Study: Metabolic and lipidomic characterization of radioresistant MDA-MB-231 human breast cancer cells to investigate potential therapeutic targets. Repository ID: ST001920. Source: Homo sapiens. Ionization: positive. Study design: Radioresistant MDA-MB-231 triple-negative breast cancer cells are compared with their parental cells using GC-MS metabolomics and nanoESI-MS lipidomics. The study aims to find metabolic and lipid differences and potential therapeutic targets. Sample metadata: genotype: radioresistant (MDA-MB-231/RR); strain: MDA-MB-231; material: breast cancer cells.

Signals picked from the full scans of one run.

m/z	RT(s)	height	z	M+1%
719.2	37	2.0e4	-	-
627.0	37	3.1e4	-	-
811.8	37	2.3e4	-	-
639.6	37	2.3e4	-	-
815.4	37	3.3e4	-	-
735.6	37	2.1e4	-	-
816.3	37	3.7e4	-	-
1036.3	37	3.4e4	-	-
774.6	37	3.0e4	-	-
796.6	37	2.9e4	-	-
832.1	37	2.8e4	-	-
814.1	37	2.6e4	-	-
821.5	37	2.6e4	-	-
936.0	37	2.4e4	-	-
591.3	37	2.3e4	-	-
1033.8	37	2.2e4	-	-
896.0	37	4.2e4	-	-
759.3	37	3.6e4	-	-
718.3	37	2.6e4	-	-
533.1	37	2.0e4	-	-
1037.8	37	2.0e4	-	-
704.3	37	2.0e4	-	-
985.4	37	4.0e4	-	-
823.0	37	2.6e4	-	-
826.9	37	2.0e4	-	-
592.5	37	4.2e4	-	-
562.8	37	2.9e4	-	-
576.1	37	2.7e4	-	-
687.0	37	2.4e4	-	-
747.3	37	2.3e4	-	-
640.5	37	2.1e4	-	-
1168.2	37	2.1e4	-	-
599.1	37	2.0e4	-	-
584.8	37	3.9e4	-	-
609.5	37	3.4e4	-	-
687.3	37	3.1e4	-	-
576.9	37	3.0e4	-	-
615.2	37	2.8e4	-	-
686.0	37	2.6e4	-	-
835.0	37	2.4e4	-	-
